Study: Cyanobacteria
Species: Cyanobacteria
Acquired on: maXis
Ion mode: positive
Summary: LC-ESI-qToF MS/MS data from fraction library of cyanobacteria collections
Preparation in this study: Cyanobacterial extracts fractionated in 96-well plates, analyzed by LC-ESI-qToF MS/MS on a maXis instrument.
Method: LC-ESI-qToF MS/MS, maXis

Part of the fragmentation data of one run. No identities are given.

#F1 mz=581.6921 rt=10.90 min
strong (>30%): 163.108 579.439 578.439 254.282 579.378 421.254 106.946 298.324 579.512 381.275 481.510 310.183 308.252 493.557 562.496 226.951 460.194 578.613 322.864 336.090 381.248 515.379

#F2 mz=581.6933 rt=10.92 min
strong (>30%): 226.955 578.440 579.449 564.496 223.112 233.153 137.007 183.120 563.490 409.336 206.049 437.502 320.686 135.051 378.420 578.625 386.295 228.194 308.258 502.790 482.300 502.522

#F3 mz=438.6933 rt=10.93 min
strong (>30%): 371.159 214.250 418.428 149.024 323.321 426.255 372.939 313.250 197.130 436.275 318.335 368.064 423.408 435.295 158.975

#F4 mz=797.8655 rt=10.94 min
strong (>30%): 795.508 793.536 158.963 794.558 519.293 226.949 729.460 320.861 498.889 520.296 795.639 659.377 217.107 756.570 352.237 197.135 121.098 411.221 681.490 117.051 459.360 537.289

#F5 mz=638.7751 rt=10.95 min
strong (>30%): 570.447 636.463 226.945 636.499 430.917 635.491 569.307 620.714 105.067 607.911 636.263 311.301 158.967 634.788 630.969 195.875 362.946 600.321 585.495 173.159 340.359 412.230

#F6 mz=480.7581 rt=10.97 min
strong (>30%): 441.293 442.292 256.261 478.529 228.227 411.734 145.081 377.842 472.482
medium (5-30%): 181.787 235.025 417.300 479.249 375.406 420.171 298.316 420.350 257.259 477.447 459.804 431.276 437.039

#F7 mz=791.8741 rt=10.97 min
strong (>30%): 497.307 519.293 491.286
medium (5-30%): 720.545 123.084 534.391 535.312 586.453 710.361 789.555 184.072 754.623 241.193 315.182 441.314 601.482 159.117 162.133 257.097 536.281 335.253 498.239

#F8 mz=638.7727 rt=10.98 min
strong (>30%): 570.447 571.454
medium (5-30%): 572.458 592.430 636.507 636.451 362.922 226.968 636.991 502.369 234.184 245.125 408.248 596.655 331.337 174.158 511.608 570.515
weak (<5%): 133.101 180.060 547.288 589.812

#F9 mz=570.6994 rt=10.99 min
strong (>30%): 318.241 568.413 565.875 552.504 568.556 533.671 567.472 526.483 205.122 313.243 548.138 554.333 324.338 431.344 315.201 152.035 181.064 255.225 226.949 352.198 362.933 180.055

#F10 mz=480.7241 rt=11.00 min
strong (>30%): 256.261 441.291 464.666 228.247 115.115 230.245 477.379 173.173 342.238 461.121 200.951 478.245 300.162 357.148 154.088 385.299 465.348
medium (5-30%): 284.291 343.229 149.024 354.374 257.267

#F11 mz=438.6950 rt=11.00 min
strong (>30%): 436.233 293.071 369.321 372.175 338.143 195.914 215.256 172.793 299.356 383.041 379.307 382.967 215.107 397.292 223.975 389.289 298.131 384.268 361.330

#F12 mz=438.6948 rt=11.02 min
strong (>30%): 371.155 184.880 242.282 372.178 223.151 337.275 437.131 297.145 370.154 394.373 186.893 168.979
